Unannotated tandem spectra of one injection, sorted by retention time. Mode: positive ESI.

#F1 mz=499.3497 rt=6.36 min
{"Mz": [93.0744, 126.0235, 131.0785, 175.1142, 184.0761, 195.0098, 333.2442, 337.2512, 461.2923, 461.7941, 462.2931, 497.2324, 497.3189, 497.8083],
 "rel_int": [4, 5, 7, 4, 4, 3, 17, 4, 21, 4, 5, 5, 100, 30]}

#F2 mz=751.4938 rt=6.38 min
{"Mz": [131.0748, 679.4606, 680.4688, 711.9615],
 "rel_int": [20, 100, 47, 10]}

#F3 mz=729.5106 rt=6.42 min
{"Mz": [59.0561, 85.0702, 103.0801, 117.0966, 131.0753, 132.0777, 149.0845, 175.1384, 189.1178],
 "rel_int": [3, 3, 16, 6, 100, 12, 3, 6, 6]}

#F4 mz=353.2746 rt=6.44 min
{"Mz": [81.0763, 121.0321, 123.1224, 151.0439, 179.0390, 180.0416, 197.0523, 353.2702],
 "rel_int": [4, 5, 5, 7, 100, 4, 6, 80]}

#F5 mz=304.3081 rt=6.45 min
{"Mz": [91.0600, 92.0637, 212.2418, 213.2440, 254.2922, 304.3042],
 "rel_int": [92, 5, 100, 9, 2, 85]}

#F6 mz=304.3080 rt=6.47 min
{"Mz": [91.0598, 92.0636, 212.2421, 213.2458],
 "rel_int": [100, 10, 96, 11]}

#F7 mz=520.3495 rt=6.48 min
{"Mz": [86.1022, 104.1125, 125.0050, 184.0779, 185.0809, 258.1136, 337.2774, 502.3314, 520.3421],
 "rel_int": [5, 23, 6, 100, 7, 3, 3, 5, 22]}

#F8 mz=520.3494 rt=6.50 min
{"Mz": [86.1024, 104.1124, 125.0050, 184.0777, 185.0811, 258.1142, 337.2766, 502.3316, 520.3425],
 "rel_int": [5, 22, 7, 100, 6, 3, 3, 3, 17]}

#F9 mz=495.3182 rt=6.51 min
{"Mz": [95.0907, 161.1000, 184.0740, 188.1466, 222.1320, 327.1978, 335.2137, 336.2157, 411.2507, 477.3044, 493.2911],
 "rel_int": [27, 24, 38, 80, 100, 57, 45, 32, 68, 24, 54]}

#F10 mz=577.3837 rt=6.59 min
{"Mz": [95.0906, 97.0706, 109.0695, 109.1064, 113.0287, 119.0901, 123.0852, 131.0386, 141.0232, 142.0266, 145.1055, 147.1217, 149.1001, 159.0336, 159.1216, 161.1369, 173.1373, 203.1483, 229.1619, 239.1823, 253.1983, 257.1943, 258.1969, 271.2095, 365.3220, 383.3338, 384.3376, 401.3442],
 "rel_int": [9, 33, 45, 8, 8, 7, 9, 8, 86, 8, 7, 14, 8, 14, 10, 8, 7, 10, 8, 7, 18, 39, 7, 24, 22, 100, 26, 23]}

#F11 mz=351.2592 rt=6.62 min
{"Mz": [121.0330, 307.1937, 311.1897, 325.2089, 349.2364],
 "rel_int": [27, 18, 19, 24, 100]}

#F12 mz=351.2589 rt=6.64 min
{"Mz": [98.9808, 121.0350, 123.0494, 179.0368, 197.0503, 333.2482, 349.2369],
 "rel_int": [14, 23, 100, 18, 15, 14, 37]}

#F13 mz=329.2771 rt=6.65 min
{"Mz": [67.0609, 79.0614, 81.0753, 91.0598, 93.0751, 95.0914, 105.0740, 107.0907, 109.1057, 119.0908, 121.1057, 123.1220, 131.0896, 133.1070, 135.1217, 139.1164, 145.1058, 147.1207, 149.1014, 149.1386, 151.1526, 155.1104, 161.1376, 163.1510, 243.2142, 261.2246, 262.2272, 279.2350],
 "rel_int": [18, 17, 51, 16, 24, 100, 16, 30, 68, 21, 49, 40, 22, 32, 32, 16, 11, 20, 13, 19, 11, 10, 25, 11, 18, 32, 11, 35]}

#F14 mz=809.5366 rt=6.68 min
{"Mz": [131.0743, 132.0796, 737.5076, 738.5060, 739.5143],
 "rel_int": [38, 13, 100, 37, 15]}

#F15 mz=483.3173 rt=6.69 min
{"Mz": [107.0900, 149.1029, 208.0721, 308.2962, 309.3016, 333.2422, 335.2546, 365.1503, 397.2776, 481.3310],
 "rel_int": [8, 10, 7, 44, 20, 30, 7, 7, 9, 100]}

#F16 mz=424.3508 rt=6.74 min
{"Mz": [85.0337, 95.0956, 105.0741, 109.1049, 121.1070, 123.1228, 133.1069, 135.1223, 144.1075, 145.1049, 149.1013, 149.1380, 150.1038, 151.0772, 163.1181, 173.0994, 175.1157, 189.1312, 191.1078, 203.1493, 215.1480, 257.1936, 317.1819, 335.1924, 336.1957, 353.2030],
 "rel_int": [28, 6, 9, 5, 7, 9, 7, 9, 10, 6, 100, 8, 6, 7, 6, 6, 13, 33, 8, 8, 8, 6, 22, 59, 13, 40]}

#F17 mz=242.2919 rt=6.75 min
{"Mz": [71.0913, 85.1090, 91.0603, 242.2884],
 "rel_int": [14, 10, 5, 100]}

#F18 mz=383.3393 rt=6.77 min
{"Mz": [81.0762, 95.0907, 105.0756, 107.0912, 109.1068, 119.0911, 121.1067, 131.0899, 133.1064, 135.1216, 142.0815, 145.1058, 147.1217, 149.1367, 157.1063, 159.1217, 161.1378, 163.1532, 171.1221, 173.1370, 185.1359, 199.1530, 211.1532, 213.1691, 253.1959, 255.2126, 281.2294, 365.3240],
 "rel_int": [32, 26, 24, 25, 24, 19, 25, 28, 56, 25, 16, 80, 69, 32, 100, 68, 45, 23, 27, 33, 21, 31, 16, 24, 25, 15, 28, 41]}

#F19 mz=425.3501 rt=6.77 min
{"Mz": [85.0355, 91.0586, 97.1091, 123.1217, 135.1211, 145.1053, 147.1204, 149.1007, 149.1388, 150.1044, 151.0806, 159.1234, 161.1399, 173.1398, 175.1168, 177.1670, 189.1326, 190.1383, 201.1308, 203.1466, 309.2653, 310.2669, 322.3137, 323.3188, 324.3223, 335.1866, 355.2641, 356.2714],
 "rel_int": [5, 3, 3, 6, 6, 9, 3, 36, 3, 3, 5, 4, 4, 4, 6, 4, 14, 5, 5, 7, 6, 7, 100, 28, 4, 3, 4, 4]}

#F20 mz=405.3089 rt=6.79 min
{"Mz": [107.0905, 119.0900, 121.1065, 123.1225, 133.1052, 143.0911, 145.1064, 147.1217, 149.1369, 159.1217, 161.1378, 163.1537, 185.1393, 187.1531, 199.1522, 201.1669, 213.1681, 215.1844, 227.1476, 227.1846, 241.2003, 309.2614, 310.2657, 319.2426, 337.2546, 355.2657, 356.2703, 369.2830],
 "rel_int": [11, 11, 13, 10, 13, 8, 44, 24, 25, 21, 15, 9, 10, 9, 21, 19, 16, 27, 13, 12, 15, 100, 26, 10, 29, 62, 18, 24]}

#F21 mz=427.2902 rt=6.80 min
{"Mz": [149.1013, 189.1317, 322.3138, 323.3174, 324.3197, 427.2842],
 "rel_int": [6, 3, 100, 19, 2, 18]}

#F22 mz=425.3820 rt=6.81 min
{"Mz": [149.1013, 189.1326, 322.3133, 323.3168],
 "rel_int": [6, 2, 100, 22]}

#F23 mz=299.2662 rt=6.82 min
{"Mz": [67.0610, 69.0772, 79.0607, 81.0759, 83.0915, 91.0601, 93.0756, 95.0910, 97.0704, 97.1064, 105.0750, 107.0913, 109.1061, 111.1224, 119.0904, 121.1055, 123.1216, 133.1061, 135.1219, 137.1015, 137.1363, 147.1216, 149.1382, 161.1367, 163.1534, 175.1523, 189.1675, 263.2423],
 "rel_int": [13, 20, 18, 70, 37, 21, 41, 100, 23, 40, 27, 44, 63, 14, 31, 32, 26, 44, 38, 13, 12, 34, 39, 21, 21, 16, 12, 13]}

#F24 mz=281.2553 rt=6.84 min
{"Mz": [67.0612, 69.0763, 79.0609, 81.0765, 83.0916, 91.0602, 93.0760, 95.0912, 97.0711, 97.1065, 105.0759, 107.0913, 109.1063, 111.0856, 119.0903, 121.1063, 123.1227, 133.1062, 135.1217, 137.1012, 137.1377, 147.1215, 149.1371, 151.1180, 161.1369, 175.1523, 245.2318, 263.2394],
 "rel_int": [17, 24, 20, 79, 43, 37, 44, 100, 17, 49, 37, 52, 66, 19, 50, 39, 32, 50, 36, 13, 11, 53, 27, 15, 30, 12, 12, 11]}

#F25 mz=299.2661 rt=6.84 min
{"Mz": [69.0768, 79.0600, 81.0763, 83.0914, 91.0603, 93.0755, 95.0909, 97.0701, 97.1065, 105.0749, 107.0909, 109.1063, 111.0853, 111.1218, 119.0905, 121.1064, 123.1219, 133.1063, 135.1215, 137.1020, 137.1377, 147.1215, 149.1367, 161.1371, 163.1536, 175.1521, 245.2313, 263.2405],
 "rel_int": [26, 17, 55, 40, 25, 39, 100, 15, 41, 31, 41, 69, 15, 14, 35, 55, 23, 56, 39, 12, 15, 43, 37, 29, 23, 16, 13, 16]}

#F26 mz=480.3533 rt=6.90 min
{"Mz": [83.0921, 86.1016, 95.0889, 104.1127, 105.0745, 105.1153, 107.0892, 109.1058, 123.1212, 125.0052, 163.1172, 165.0954, 166.0655, 177.0983, 181.0311, 184.0775, 191.1109, 203.1106, 203.1486, 205.1252, 219.1445, 231.1416, 240.1026, 241.1062, 333.2457, 355.2214, 356.1509, 425.3426],
 "rel_int": [4, 14, 6, 51, 4, 4, 5, 6, 7, 35, 5, 41, 6, 7, 26, 100, 8, 5, 6, 14, 5, 10, 18, 5, 4, 8, 6, 8]}

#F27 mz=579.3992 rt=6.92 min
{"Mz": [95.0897, 109.1071, 123.1215, 135.1215, 141.0227, 147.1210, 149.1366, 159.0347, 161.1373, 175.1525, 179.1839, 187.1514, 201.1686, 203.1826, 205.1631, 215.1847, 227.1843, 241.1990, 255.2140, 257.2303, 259.2093, 273.2256, 283.2439, 367.3391, 368.3421, 385.3495, 386.3532, 577.3644],
 "rel_int": [6, 9, 7, 8, 54, 11, 6, 9, 8, 6, 6, 13, 7, 8, 7, 6, 6, 20, 17, 11, 10, 8, 9, 100, 31, 53, 21, 12]}

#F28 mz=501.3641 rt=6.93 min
{"Mz": [95.0904, 103.0425, 165.1317, 332.2329, 348.2950, 439.3170, 443.2497, 498.3235, 498.3640, 499.2853, 499.3782, 501.3566],
 "rel_int": [2, 3, 2, 3, 5, 4, 4, 6, 4, 3, 39, 100]}

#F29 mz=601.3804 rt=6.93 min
{"Mz": [83.0928, 95.0922, 97.1076, 111.1226, 149.1369, 151.1165, 161.1370, 163.0054, 165.0950, 167.1478, 169.1258, 180.1541, 181.0154, 199.0242, 200.0275, 207.1767, 217.0361, 245.2303, 263.2391, 264.2441, 281.2497, 282.2522, 369.3484, 425.3410, 426.3431, 599.3684, 599.8698, 601.3719],
 "rel_int": [6, 6, 10, 10, 9, 8, 7, 8, 17, 7, 6, 7, 7, 77, 6, 7, 55, 17, 26, 25, 13, 10, 7, 100, 39, 14, 8, 79]}

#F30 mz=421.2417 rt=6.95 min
{"Mz": [81.0762, 109.1069, 123.0476, 135.1192, 141.0924, 145.1077, 146.9863, 149.1001, 165.0931, 203.0456, 221.0585, 261.1079, 321.1469, 322.1580, 322.3147, 337.2076, 338.2125, 351.1922, 355.2156, 419.1808],
 "rel_int": [11, 7, 9, 8, 7, 7, 66, 7, 7, 11, 53, 10, 100, 11, 6, 31, 6, 15, 16, 9]}

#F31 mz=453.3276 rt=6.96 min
{"Mz": [115.0429, 123.0475, 137.0652, 165.0960, 361.2751, 362.2835],
 "rel_int": [100, 16, 38, 23, 26, 16]}

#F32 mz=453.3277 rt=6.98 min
{"Mz": [109.1077, 115.0421, 137.0626, 145.1052, 149.1397, 151.0798, 165.0966, 173.1356, 357.2821, 362.2763],
 "rel_int": [19, 100, 21, 19, 26, 22, 28, 17, 19, 23]}

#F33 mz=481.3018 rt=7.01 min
{"Mz": [95.0909, 104.1137, 119.0902, 137.1387, 165.0956, 184.0767, 187.0387, 191.1068, 205.1278, 224.0962, 231.1403, 317.2461, 425.3470, 479.3132],
 "rel_int": [12, 13, 14, 12, 100, 17, 28, 12, 31, 55, 14, 51, 12, 16]}

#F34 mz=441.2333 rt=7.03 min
{"Mz": [109.1057, 121.1066, 133.1053, 147.1222, 149.1001, 161.1396, 165.0948, 177.0991, 187.1520, 189.1328, 337.2064],
 "rel_int": [28, 17, 40, 32, 100, 20, 65, 18, 16, 39, 19]}

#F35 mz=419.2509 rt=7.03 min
{"Mz": [81.0765, 84.0868, 95.0913, 105.0750, 109.1069, 121.1073, 123.1216, 149.1369, 151.1170, 154.0652, 161.1383, 181.0928, 193.0889, 195.1033, 197.0853, 198.0903, 205.0861, 219.1035, 223.1020, 231.1034, 233.1215, 235.1016, 237.1178, 245.1197, 263.1268, 275.1314, 348.3306, 404.3950],
 "rel_int": [22, 49, 12, 10, 19, 9, 81, 13, 9, 13, 11, 10, 9, 20, 100, 10, 10, 9, 9, 9, 9, 24, 9, 11, 12, 10, 27, 23]}

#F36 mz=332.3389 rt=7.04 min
{"Mz": [91.0601, 92.0635, 240.2725, 241.2768, 314.0886, 332.3346],
 "rel_int": [61, 2, 96, 14, 2, 100]}

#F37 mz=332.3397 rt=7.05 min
{"Mz": [91.0599, 92.0635, 240.2723, 241.2765],
 "rel_int": [82, 5, 100, 17]}

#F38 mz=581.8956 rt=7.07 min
{"Mz": [117.0954, 131.0758, 141.0234, 167.1445, 230.1232, 259.1355, 385.3451, 548.3566, 548.8583, 549.3615],
 "rel_int": [16, 81, 12, 11, 19, 12, 12, 100, 58, 15]}

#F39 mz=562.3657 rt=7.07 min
{"Mz": [103.0804, 117.0945, 131.0748, 132.0778, 159.1205, 201.0974, 230.1178, 253.1990, 491.3108, 492.3086, 526.3436, 526.8450, 527.3599, 559.3023],
 "rel_int": [15, 9, 60, 8, 8, 14, 7, 8, 12, 8, 100, 55, 15, 10]}

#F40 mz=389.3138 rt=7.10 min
{"Mz": [81.0758, 95.0912, 107.0911, 109.1061, 119.0908, 121.1067, 133.1061, 135.1212, 147.1228, 149.1380, 159.1211, 161.1380, 163.1528, 173.1361, 175.1519, 187.1525, 201.1671, 203.1830, 215.1830, 229.1626, 229.1977, 235.1735, 243.2163, 261.1909, 321.2617, 339.2716, 371.2980, 372.2980],
 "rel_int": [16, 20, 32, 24, 17, 30, 39, 40, 44, 29, 15, 39, 14, 15, 24, 24, 18, 16, 37, 15, 20, 16, 17, 22, 17, 17, 100, 24]}

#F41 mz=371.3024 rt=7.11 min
{"Mz": [93.0762, 95.0918, 105.0753, 107.0903, 109.1074, 115.0797, 119.0912, 121.1067, 133.1050, 135.1225, 145.1049, 147.1211, 149.1380, 159.1203, 161.1372, 163.1502, 171.1211, 175.1513, 177.1323, 187.1522, 189.1673, 201.1675, 211.1528, 215.1832, 229.1607, 229.2009, 243.2136, 261.1897],
 "rel_int": [42, 51, 39, 47, 52, 24, 46, 41, 57, 63, 28, 100, 63, 51, 64, 24, 23, 34, 23, 30, 28, 49, 45, 35, 24, 26, 25, 30]}

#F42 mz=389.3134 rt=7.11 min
{"Mz": [93.0765, 95.0918, 107.0915, 109.1070, 121.1061, 133.1057, 135.1223, 145.1072, 147.1216, 149.1006, 149.1369, 159.1206, 161.1381, 163.1535, 175.1524, 177.1333, 187.1529, 189.1680, 201.1688, 209.1559, 215.1835, 225.0477, 229.2003, 243.2129, 261.1888, 289.2195, 339.2691, 371.2976],
 "rel_int": [24, 27, 32, 30, 37, 31, 44, 17, 29, 18, 27, 21, 48, 28, 35, 21, 21, 20, 35, 20, 28, 21, 24, 20, 22, 20, 18, 100]}

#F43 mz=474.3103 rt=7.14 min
{"Mz": [103.0808, 131.0756, 151.0757, 159.1233, 165.0973, 189.1268, 194.1106, 201.0990, 230.1191, 233.1769, 438.2904, 438.7920, 439.2922],
 "rel_int": [12, 19, 11, 11, 14, 16, 17, 17, 12, 11, 100, 60, 17]}

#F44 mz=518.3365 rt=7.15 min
{"Mz": [99.0863, 103.0433, 117.0960, 157.1253, 175.1395, 375.1988, 433.2436, 482.3210, 515.3398],
 "rel_int": [62, 68, 100, 52, 64, 54, 52, 63, 87]}

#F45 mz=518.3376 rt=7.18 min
{"Mz": [103.0422, 117.0960, 375.1943, 515.2820, 515.3727],
 "rel_int": [40, 83, 42, 62, 100]}

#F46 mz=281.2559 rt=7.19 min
{"Mz": [67.0625, 69.0765, 81.0755, 85.0339, 93.0748, 95.0907, 97.0343, 99.0494, 107.0914, 109.0698, 109.1079, 111.0504, 119.0923, 123.0850, 123.1213, 133.1050, 135.1217, 139.0817, 145.1039, 149.0273, 155.1125, 211.1730, 223.1724, 225.1898, 226.1912, 237.1900, 239.2062],
 "rel_int": [11, 14, 16, 11, 12, 21, 19, 10, 15, 27, 16, 21, 12, 14, 13, 11, 12, 10, 9, 8, 12, 13, 17, 100, 11, 16, 21]}

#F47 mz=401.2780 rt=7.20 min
{"Mz": [81.0778, 95.0918, 107.0905, 109.1044, 123.0844, 123.1192, 133.1071, 135.1216, 137.0625, 149.1360, 151.0802, 152.0829, 159.1202, 161.1372, 163.0805, 165.0990, 176.0883, 177.0933, 189.0925, 191.1112, 192.1153, 195.1444, 203.1113, 205.1263, 206.1297, 219.1862, 383.2615, 401.2742],
 "rel_int": [4, 3, 4, 2, 4, 3, 4, 7, 2, 6, 100, 10, 3, 3, 2, 2, 2, 8, 3, 36, 5, 4, 3, 18, 5, 2, 2, 2]}

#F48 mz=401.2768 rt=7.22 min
{"Mz": [95.0931, 109.1049, 121.1065, 123.0869, 135.0850, 147.1229, 149.1362, 150.0719, 151.0804, 152.0838, 176.0860, 177.0941, 177.1329, 189.0927, 191.1104, 192.1142, 205.1272, 206.1294],
 "rel_int": [3, 4, 3, 3, 4, 3, 4, 2, 100, 10, 3, 10, 2, 2, 38, 3, 11, 2]}

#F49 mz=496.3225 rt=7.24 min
{"Mz": [86.1020, 95.0915, 98.9893, 155.0152, 447.2583, 479.3399, 493.3262],
 "rel_int": [88, 73, 74, 100, 69, 64, 97]}

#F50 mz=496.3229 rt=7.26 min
{"Mz": [98.9889, 155.0151, 165.1000],
 "rel_int": [39, 100, 34]}

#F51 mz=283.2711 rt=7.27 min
{"Mz": [69.0755, 79.0613, 81.0774, 83.0567, 83.0918, 93.0756, 95.0923, 97.0704, 97.1057, 107.0915, 108.0957, 109.1058, 111.0866, 111.1225, 121.1066, 123.1218, 125.1005, 135.1221, 139.1172, 149.1379, 153.1309, 163.1536, 167.1463, 177.1683, 225.1895, 239.2084, 247.2487, 281.2499],
 "rel_int": [10, 8, 32, 11, 24, 30, 23, 22, 12, 31, 6, 20, 15, 11, 24, 8, 12, 27, 18, 39, 6, 10, 8, 10, 13, 6, 10, 100]}

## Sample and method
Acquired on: impact
Sample: method: LC-MS C18 positive ESI, maXis Impact; run type: pooled QC
